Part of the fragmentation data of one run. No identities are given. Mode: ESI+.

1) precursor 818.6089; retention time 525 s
#Mass|Rel. Int.
85.0724|4
86.0682|5
124.9764|3
127.1245|2
146.9596|33
184.0546|68
185.0586|5
210.0728|15
591.4961|8
592.5027|3
613.5574|13
614.5593|8
624.5659|4
635.5372|30
636.5391|11
637.5184|3
637.5521|3
757.5299|3
758.4991|2
759.5325|100
760.5388|54
761.5400|13
763.5125|4
763.5562|2
815.6025|2
815.6555|3
816.5787|4
818.6055|74

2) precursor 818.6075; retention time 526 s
#Mass|Rel. Int.
86.0665|10
99.0897|2
128.1189|3
146.9599|28
184.0545|58
185.0577|4
210.0724|9
591.4936|6
592.4969|3
613.5574|19
614.5524|5
635.5363|27
636.5376|10
637.5497|2
757.5162|3
759.5323|100
760.5347|51
761.5401|16
762.5445|3
763.5087|3
815.6151|2
816.6122|2
818.6065|60

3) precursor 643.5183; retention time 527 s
#Mass|Rel. Int.
93.0413|3
97.0752|3
109.0752|5
121.0765|3
126.0068|3
133.0788|4
245.2129|2
256.2465|4
262.2393|61
263.2418|12
264.2536|18
280.2516|29
281.2584|4
325.2057|6
334.3070|3
500.4799|87
501.4829|42
502.4969|19
503.4889|7
518.4894|100
519.4976|35
520.5031|23
521.5094|7
522.5182|17
523.5313|2
625.5005|2
626.5085|4
640.5552|4

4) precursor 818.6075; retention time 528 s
#Mass|Rel. Int.
85.0713|3
86.0665|5
99.0913|2
127.1250|2
146.9592|22
164.9726|3
184.0543|49
210.0733|8
613.5558|8
614.5571|7
615.5626|2
635.5372|33
636.5411|13
637.5470|4
757.5267|2
759.5323|100
760.5365|58
761.5395|13
762.5394|4
818.6075|66

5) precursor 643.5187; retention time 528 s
#Mass|Rel. Int.
81.0406|2
95.0577|4
97.0723|3
109.0751|3
121.0753|2
126.0059|3
133.0786|2
245.2143|3
256.2497|3
262.2394|65
263.2427|17
264.2538|14
280.2515|27
281.2563|4
325.2014|5
327.2152|3
334.3022|5
500.4799|84
501.4840|32
502.4919|24
503.4972|7
518.4896|100
519.4935|38
520.5029|25
521.5050|3
522.5212|14
523.5296|2
625.5070|6

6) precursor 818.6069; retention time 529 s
#Mass|Rel. Int.
71.0541|3
85.0731|2
86.0677|6
99.0898|3
128.1205|3
146.9593|27
184.0549|36
210.0719|3
613.5555|15
614.5577|12
615.5652|3
635.5371|27
636.5435|15
637.5475|3
759.5333|100
760.5359|51
761.5389|14
762.5475|2
818.6069|70

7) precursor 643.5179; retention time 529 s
#Mass|Rel. Int.
119.0622|2
126.0055|2
133.0759|4
245.2094|3
256.2509|4
262.2409|50
263.2422|15
264.2532|9
280.2510|26
281.2530|8
334.3015|6
500.4800|100
501.4845|37
502.4913|15
503.4984|3
518.4908|91
519.4943|29
520.5038|19
521.5041|3
522.5198|7
625.5106|4
627.5216|3
640.5604|2

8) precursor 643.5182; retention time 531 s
#Mass|Rel. Int.
91.0267|2
95.0568|4
97.0732|3
119.0606|3
123.0939|2
133.0757|2
245.2125|5
256.2532|4
262.2397|69
263.2424|13
264.2555|8
280.2509|19
281.2570|4
325.2058|2
334.3039|2
500.4793|100
501.4828|45
502.4913|14
503.4978|6
518.4902|100
519.4928|38
520.5022|14
521.5061|3
522.5206|8
625.5064|6
626.5159|3

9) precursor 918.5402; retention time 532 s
#Mass|Rel. Int.
86.0670|6
104.0801|30
146.9606|7
184.0555|18
259.1569|41
260.1586|7
305.9690|100
306.9714|13
307.9696|6
493.2673|5
510.3878|33
511.3900|15
579.2632|6
580.2614|7
616.3044|12
625.2216|38
626.2228|6
627.2131|7
639.2831|16
640.2923|6
643.2366|10
644.2341|6
649.5128|5
757.5109|5
885.5631|7
886.5621|6
916.6824|53
918.5405|50

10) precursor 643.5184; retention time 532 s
#Mass|Rel. Int.
81.0406|3
94.0392|2
95.0574|7
109.0748|3
119.0582|3
121.0747|3
123.0916|3
126.0078|4
138.0061|2
245.2127|3
256.2487|5
262.2398|75
263.2428|15
264.2550|7
280.2520|28
281.2545|6
334.3029|4
500.4792|99
501.4829|45
502.4886|17
503.4904|2
518.4903|100
519.4939|39
520.4996|10
521.5019|3
522.5237|9
625.5048|4

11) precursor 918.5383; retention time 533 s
#Mass|Rel. Int.
104.0807|19
184.0552|14
259.1552|11
289.9756|5
305.9693|100
306.9694|10
307.9715|7
498.3769|5
510.3842|27
511.3987|5
572.3412|7
579.2626|7
616.3005|12
617.3088|4
625.2187|24
626.2288|8
639.2821|10
640.2831|7
643.2382|12
757.5176|4
818.6139|5
885.5826|5
886.5559|7
898.6708|8
903.5312|4
916.5292|5
916.6811|47
918.5348|57

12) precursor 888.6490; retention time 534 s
#Mass|Rel. Int.
104.0803|40
146.9602|10
184.0543|31
207.9824|8
305.9680|3
464.3510|4
482.3568|22
483.3626|8
492.3754|11
510.3869|19
511.3882|8
518.4874|5
572.3511|4
613.5548|6
635.5390|8
683.6000|8
687.4797|4
701.6089|12
702.6143|9
759.5365|27
760.5381|16
761.5353|6
818.6046|57
819.6119|31
820.6168|11
870.6361|7
886.6259|4
888.6503|100

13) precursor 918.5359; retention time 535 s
#Mass|Rel. Int.
104.0801|34
184.0556|13
207.9812|6
259.1547|10
289.9703|6
303.9726|7
305.9694|100
306.9720|17
307.9758|8
510.3861|24
511.3885|6
579.2608|8
580.2632|6
607.2567|7
608.2634|6
616.3010|16
617.3105|8
625.2215|33
626.2308|10
627.2171|7
639.2776|17
640.2815|6
643.2314|13
816.5863|8
885.5612|8
886.5637|6
916.6827|46
918.5363|72

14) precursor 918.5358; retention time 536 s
#Mass|Rel. Int.
86.0672|5
104.0804|20
184.0551|11
259.1542|5
288.9652|5
289.9738|5
303.9738|7
305.9694|100
306.9716|23
307.9770|7
492.3770|6
510.3907|13
579.2601|10
607.2570|7
616.3021|12
617.3175|7
625.2219|26
626.2214|11
627.2118|6
639.2759|13
640.2949|7
642.2327|5
643.2324|9
757.5092|6
885.5649|11
916.5464|5
916.6851|45
918.5339|71

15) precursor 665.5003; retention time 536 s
#Mass|Rel. Int.
129.9799|10
147.9918|80
148.9961|6
162.8867|5
179.0890|6
184.0549|3
184.8727|11
215.1606|3
242.8367|4
262.2423|4
282.2676|4
285.8013|4
300.2754|7
329.1021|5
342.2118|3
407.2248|3
538.5226|21
539.5131|9
540.4744|92
541.4765|33
542.4878|5
558.4827|56
559.4863|18
560.4935|8
622.0201|11
623.0319|5
662.5507|4
665.4970|100

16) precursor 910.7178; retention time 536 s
#Mass|Rel. Int.
104.0809|14
132.0778|3
184.0540|7
207.9804|6
259.1525|2
283.0048|2
305.9702|2
321.3051|3
390.0336|3
445.2614|3
473.3040|3
504.3571|2
510.3970|2
520.4978|2
532.3651|2
535.2581|2
576.3047|2
613.5645|2
685.6154|2
709.5242|2
727.5913|4
728.5937|2
768.5889|3
851.5558|12
852.5662|5
907.7994|2
908.6905|2
910.7199|100

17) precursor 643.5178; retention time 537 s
#Mass|Rel. Int.
95.0570|4
97.0738|2
111.0911|2
119.0609|3
126.0074|3
133.0778|5
147.0945|2
245.2119|4
256.2484|5
262.2396|75
263.2425|13
264.2540|4
280.2511|25
281.2532|5
334.2990|4
500.4795|100
501.4828|40
502.4898|10
518.4902|96
519.4952|36
520.4994|9
522.5224|3
625.5108|5
626.5091|2

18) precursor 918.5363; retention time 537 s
#Mass|Rel. Int.
86.0688|5
104.0803|23
105.0841|5
184.0535|10
289.9744|9
303.9763|5
305.9691|100
306.9699|23
307.9757|5
321.3053|5
492.3788|5
510.3918|27
511.3941|7
579.2577|10
607.2586|9
616.3017|13
617.3085|6
625.2229|22
626.2247|4
627.2214|8
639.2802|13
640.2801|7
643.2305|9
885.5521|12
903.5235|6
916.5953|5
916.6826|39
918.5361|67

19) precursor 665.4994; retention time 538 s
#Mass|Rel. Int.
129.9792|14
131.9878|4
147.9910|100
148.9928|5
161.1138|4
184.8703|4
258.0934|3
284.7969|4
300.2800|13
301.2854|3
325.2023|3
359.1743|5
361.2296|4
361.2630|4
399.2054|3
538.5166|26
539.5215|14
540.3475|3
540.4707|89
541.4741|43
542.4784|4
558.4847|77
559.4899|23
560.4990|11
620.6306|5
622.0292|13
663.4681|6
665.5015|93

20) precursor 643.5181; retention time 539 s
#Mass|Rel. Int.
81.0406|2
83.0560|2
95.0574|4
97.0749|2
109.0749|3
119.0611|2
126.0078|3
147.0957|2
161.1098|2
245.2118|4
256.2486|4
262.2399|67
263.2420|14
264.2520|4
280.2520|28
281.2531|7
334.3010|3
500.4797|100
501.4836|40
502.4890|9
518.4900|100
519.4937|36
520.4993|10
522.5213|3
625.5054|4
626.5107|2

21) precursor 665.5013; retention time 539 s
#Mass|Rel. Int.
101.9446|5
126.0057|3
129.9799|16
147.9903|90
184.0544|3
184.8683|4
193.1404|3
284.2284|3
300.2798|6
495.2651|4
510.4607|4
519.4889|5
538.5173|32
539.5202|10
540.4731|91
541.4781|40
542.4850|11
558.4846|100
559.4871|34
560.5002|7
561.4991|7
622.0215|8
622.0814|3
647.4910|7
662.6057|3
663.4008|4
663.4744|6
665.4990|98

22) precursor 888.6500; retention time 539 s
#Mass|Rel. Int.
86.0672|11
104.0802|35
113.1072|6
146.9598|6
184.0531|33
207.9800|15
305.9699|5
482.3548|28
492.3764|12
510.3858|24
511.3916|9
518.4788|6
613.5589|10
635.5349|14
683.6016|6
684.6010|8
701.6061|18
702.6151|9
759.5302|51
760.5366|36
818.6073|100
819.6104|35
820.6161|11
821.6217|7
870.6443|9
886.6217|9
886.6851|5
888.6464|87

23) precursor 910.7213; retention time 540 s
#Mass|Rel. Int.
97.0731|2
104.0810|18
132.0775|2
146.9568|2
184.0550|7
207.9811|5
303.9773|3
321.3076|3
445.2650|4
446.2639|2
473.2953|2
500.3997|2
500.4752|2
510.3907|2
518.4777|3
519.4868|2
667.6082|2
687.4722|3
688.4796|3
759.5275|3
769.5833|3
851.5597|12
852.5641|5
853.5623|3
892.6009|2
907.7743|3
908.6143|3
910.7167|100

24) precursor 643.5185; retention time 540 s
#Mass|Rel. Int.
79.0238|2
83.0566|3
91.0265|2
95.0572|3
97.0738|2
109.0756|3
119.0603|3
126.0077|3
133.0784|3
245.2108|5
256.2492|5
262.2397|67
263.2429|15
264.2534|2
280.2514|26
281.2553|5
334.3023|5
500.4796|100
501.4832|40
502.4878|10
518.4906|97
519.4944|37
520.4982|8
522.5256|2
625.5027|3

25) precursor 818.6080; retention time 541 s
#Mass|Rel. Int.
85.0733|3
86.0676|9
146.9595|26
184.0545|24
210.0725|3
613.5557|15
614.5579|7
635.5366|30
636.5443|14
637.5396|3
759.5337|100
760.5364|52
761.5400|12
762.5461|3
818.6083|71

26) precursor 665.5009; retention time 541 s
#Mass|Rel. Int.
97.0742|3
101.9449|5
129.9786|10
133.0767|4
147.9911|92
148.9934|3
166.0068|6
282.2620|8
284.8048|3
300.2793|5
302.8158|3
324.7982|3
355.1791|3
495.2512|5
501.4963|3
510.4564|3
538.5182|32
539.5181|11
540.4733|100
541.4761|42
542.4733|6
544.5004|3
558.4835|97
559.4869|35
560.5000|7
622.0304|13
665.5025|79

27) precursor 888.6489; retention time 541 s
#Mass|Rel. Int.
104.0801|51
146.9598|14
184.0545|34
207.9789|8
305.9680|6
375.2818|7
482.3584|24
483.3606|12
492.3763|11
510.3887|24
511.3887|10
613.5573|9
635.5387|10
683.5951|7
684.6006|6
687.4803|6
701.6125|19
702.6110|6
759.5334|64
760.5375|32
761.5403|8
818.6078|81
819.6066|46
820.6084|12
870.6426|9
885.7112|6
886.7117|6
888.6481|100

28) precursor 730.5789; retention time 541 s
#Mass|Rel. Int.
83.0551|7
97.0715|6
109.0766|6
121.0774|5
149.1104|8
184.0549|93
185.0568|5
196.0529|10
233.2086|5
251.2296|4
284.7997|6
294.2694|7
307.2865|5
308.3205|8
321.3043|100
322.3073|30
325.2643|59
326.2709|14
337.2632|5
339.2766|7
383.3608|9
406.3033|11
428.3690|8
448.2738|7
586.5335|10
589.5555|8
727.6373|5
728.5988|22

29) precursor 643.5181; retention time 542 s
#Mass|Rel. Int.
83.0563|2
95.0575|4
97.0742|2
109.0753|2
119.0600|2
123.0922|2
126.0082|3
133.0773|4
245.2117|4
256.2511|5
262.2396|68
263.2426|14
264.2515|4
280.2516|22
281.2556|6
334.3023|4
500.4798|100
501.4824|39
502.4897|8
518.4907|99
519.4939|38
520.4998|9
625.5082|3

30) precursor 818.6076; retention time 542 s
#Mass|Rel. Int.
85.0721|2
86.0683|6
99.0885|2
146.9599|30
184.0542|27
210.0712|3
613.5561|13
614.5563|7
635.5378|32
636.5413|16
637.5418|4
759.5329|100
760.5362|52
761.5413|15
762.5447|5
818.6070|80

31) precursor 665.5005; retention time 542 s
#Mass|Rel. Int.
101.9441|7
129.9783|19
130.9863|3
147.9913|94
148.9864|3
184.8721|4
209.0632|3
300.2772|9
324.7963|3
369.1874|3
409.2566|3
464.3431|3
500.4789|5
518.4852|5
538.5186|25
539.5153|5
540.4723|84
541.4786|43
542.4881|5
558.4850|100
559.4886|44
560.4924|13
585.5220|3
622.0259|11
623.0208|4
647.4907|4
663.4515|3
665.4976|98

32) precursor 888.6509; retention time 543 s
#Mass|Rel. Int.
104.0806|64
146.9596|9
169.1761|6
184.0535|30
185.0556|7
207.9798|16
482.3567|34
483.3643|8
484.3607|6
492.3841|15
510.3897|19
511.3920|8
635.5383|17
683.6016|14
687.4861|9
701.6125|23
702.6143|10
759.5322|76
760.5371|38
761.5407|9
818.6064|86
819.6106|38
820.6071|7
868.6153|6
870.6447|6
872.5870|7
886.6088|7
888.6490|100

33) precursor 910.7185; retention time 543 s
#Mass|Rel. Int.
86.0668|2
104.0806|10
132.0757|4
184.0540|9
207.9828|3
221.1384|2
267.9949|2
287.2234|2
303.9746|2
361.2746|2
390.0335|3
439.6566|2
445.2645|3
473.2957|2
510.3904|3
613.5503|2
626.4346|2
687.4833|3
827.5728|2
851.5595|11
852.5638|4
853.5861|2
892.5986|3
893.6164|2
907.6391|2
908.5933|2
908.6851|2
910.7175|100

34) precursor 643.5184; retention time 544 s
#Mass|Rel. Int.
81.0410|3
95.0578|4
97.0736|2
109.0760|2
119.0601|3
126.0070|2
133.0775|2
147.0949|2
245.2110|4
256.2495|4
262.2399|66
263.2424|12
264.2548|3
280.2517|25
281.2558|6
334.3020|5
500.4795|91
501.4838|38
502.4866|9
518.4903|100
519.4932|38
520.5002|8
625.5078|4

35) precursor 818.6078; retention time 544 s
#Mass|Rel. Int.
86.0682|8
146.9595|25
184.0549|25
613.5549|16
614.5588|6
635.5394|31
636.5377|15
637.5456|4
759.5332|100
760.5364|55
761.5381|12
762.5443|3
818.6086|75

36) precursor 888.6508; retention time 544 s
#Mass|Rel. Int.
86.0687|10
104.0807|40
146.9604|12
184.0530|35
207.9798|19
357.2775|8
375.2852|8
482.3542|26
483.3590|8
492.3785|12
493.3858|6
510.3867|26
511.3854|13
518.4880|7
520.5018|7
613.5530|15
635.5368|7
636.5351|7
701.6083|19
702.6111|12
759.5347|63
760.5397|47
818.6071|100
819.6140|56
820.6130|9
870.6322|8
886.5901|7
888.6534|93

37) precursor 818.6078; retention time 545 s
#Mass|Rel. Int.
85.0728|4
86.0682|7
146.9597|30
184.0542|25
613.5538|14
614.5599|8
635.5386|34
636.5396|15
637.5428|3
759.5325|100
760.5364|51
761.5395|8
762.5466|2
818.6063|69

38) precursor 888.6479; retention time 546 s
#Mass|Rel. Int.
85.0738|8
86.0661|6
104.0803|39
146.9612|17
184.0541|32
185.0587|6
207.9821|11
482.3572|22
483.3576|7
492.3814|11
510.3896|26
511.3948|9
635.5460|6
636.5466|6
683.5936|10
687.4856|8
701.6080|17
702.6081|6
759.5336|65
760.5408|33
761.5466|7
818.6093|100
819.6093|39
820.6169|15
870.6454|7
885.7075|10
886.7103|7
888.6473|84

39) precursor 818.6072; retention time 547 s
#Mass|Rel. Int.
85.0719|4
86.0673|8
146.9599|28
184.0545|27
185.0581|2
613.5555|15
614.5594|6
635.5371|35
636.5416|13
637.5448|4
759.5319|100
760.5365|52
761.5394|12
762.5413|3
818.6073|77

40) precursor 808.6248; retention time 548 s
#Mass|Rel. Int.
79.0249|4
117.0438|3
128.1211|5
131.0638|3
133.0785|4
157.0781|3
171.0988|6
184.0546|100
185.0609|3
195.0343|3
196.0552|63
197.0543|4
307.2915|7
369.3448|3
392.2820|10
393.2855|5
415.3148|45
416.3144|9
466.3251|3
665.5766|4
667.6025|19
668.6069|10
669.6132|4
759.5249|3
805.6965|5
806.5714|5
806.7053|10
808.6159|15

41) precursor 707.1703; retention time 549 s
#Mass|Rel. Int.
135.0921|2
200.9366|1
223.0477|2
224.0476|1
225.0498|1
239.2299|1
284.9949|3
299.0502|1
301.0480|1
341.0102|1
342.0069|1
346.7785|1
356.0573|2
357.0555|4
359.0206|2
360.2867|1
361.2669|2
372.0903|1
429.0889|1
431.0800|2
446.7087|1
551.3358|1
563.5389|2
565.5548|1
703.5743|1
704.5854|5
705.5828|3
707.1716|100

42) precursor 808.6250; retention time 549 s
#Mass|Rel. Int.
93.0414|2
95.0594|3
128.1178|3
147.0948|3
184.0547|100
185.0596|8
196.0554|63
197.0600|7
203.1237|2
243.1926|2
294.3052|4
307.2880|6
369.3454|3
384.3200|5
392.2853|13
393.2918|5
414.2985|3
415.3145|37
416.3185|11
610.5729|2
665.5856|8
666.5938|2
667.6031|19
668.6039|8
669.6118|4
796.6254|4
806.6943|8

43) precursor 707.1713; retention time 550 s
#Mass|Rel. Int.
167.1240|2
184.0552|2
184.8674|2
200.9354|2
223.0473|3
249.0916|2
285.0010|2
299.0517|3
300.0500|2
348.2577|3
355.0664|2
356.0613|3
357.0597|6
358.0594|2
359.0294|2
361.2643|4
373.0971|2
383.3573|2
403.2324|2
429.0866|3
431.0780|2
447.3354|2
704.5798|7
705.4723|2
705.5854|4
707.1700|100

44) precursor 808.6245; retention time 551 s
#Mass|Rel. Int.
95.0578|4
98.0691|9
119.0614|3
121.0751|4
128.1196|3
149.1134|3
184.0543|100
185.0578|5
196.0555|77
197.0596|7
307.2936|6
321.3215|3
361.2613|3
369.3438|5
384.3320|4
392.2870|12
415.3141|57
416.3211|15
538.3257|3
610.5504|4
613.5593|4
665.5959|7
667.6012|19
668.6074|15
759.5302|5
806.6162|3
806.7036|11
808.6256|13

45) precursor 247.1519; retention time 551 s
#Mass|Rel. Int.
83.0316|6
124.0625|100
148.0651|11
165.0940|13
206.1245|6
247.1504|6

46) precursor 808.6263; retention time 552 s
#Mass|Rel. Int.
95.0580|4
119.0604|3
133.0762|5
135.0907|3
146.9594|3
161.1090|3
175.1274|3
184.0546|100
185.0598|8
196.0554|69
253.2835|3
294.3027|4
307.2873|8
369.3486|3
384.3225|5
392.2851|13
393.2892|6
415.3139|50
416.3178|16
665.5994|4
666.5873|5
667.6115|21
668.6047|8
759.5370|4
760.5309|3
805.6196|3
806.6940|6
808.6245|11

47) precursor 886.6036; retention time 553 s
#Mass|Rel. Int.
86.0681|8
104.0792|24
146.9591|12
184.0537|36
321.3005|7
322.3070|8
482.3548|23
492.3809|11
510.3891|23
514.3055|7
613.5584|12
635.5367|16
636.5381|6
683.6011|12
685.6094|9
701.6089|32
702.6187|11
759.5325|67
760.5365|35
761.5357|10
818.6096|100
819.6072|54
820.6180|17
868.6141|6
870.6450|6
883.6895|8
884.7004|8
886.6140|7

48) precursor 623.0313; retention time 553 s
#Mass|Rel. Int.
269.9231|4
289.9307|6
290.9173|4
331.9444|10
351.9522|7
393.9639|20
395.9587|4
413.9705|12
415.9665|11
455.9819|20
457.9785|5
475.9897|19
477.9852|38
540.0029|87
541.0053|10
558.0156|30
623.0312|100

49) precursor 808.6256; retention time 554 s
#Mass|Rel. Int.
85.0740|3
98.0687|4
117.0475|4
128.1194|5
133.0789|3
147.0939|3
184.0548|100
185.0592|5
195.0349|5
196.0550|70
197.0582|8
294.3055|6
307.2886|7
323.2585|3
384.3209|5
392.2849|19
393.2864|4
415.3150|54
416.3199|19
417.3218|3
665.5884|4
666.5906|4
667.6008|23
668.5989|9
669.6161|3
759.5303|3
806.7026|8
808.6290|12

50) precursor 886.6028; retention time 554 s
#Mass|Rel. Int.
104.0796|36
146.9627|11
184.0549|23
207.9806|7
305.9702|8
321.3044|13
322.3037|7
375.2860|7
482.3574|27
483.3674|8
492.3760|11
510.3875|22
513.2915|8
601.3378|7
613.5517|7
635.5345|14
683.5967|9
701.6074|32
702.6134|13
759.5357|78
760.5314|33
761.5361|7
818.6067|100
819.6105|57
820.6214|15
882.6845|7
883.7017|11
884.7119|10

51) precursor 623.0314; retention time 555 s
#Mass|Rel. Int.
269.9238|4
287.9348|4
289.9311|6
290.9163|4
331.9447|11
351.9512|10
353.9482|4
393.9645|17
395.9591|4
413.9709|14
415.9664|13
455.9841|16
457.9777|6
475.9896|19
477.9859|33
540.0042|87
541.0067|10
558.0151|28
623.0317|100

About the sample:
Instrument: maXis
Run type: blank
Method: C18 reverse phase, ESI positive, maXis
Data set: Sarcophyton coral samples from Palau
Keywords: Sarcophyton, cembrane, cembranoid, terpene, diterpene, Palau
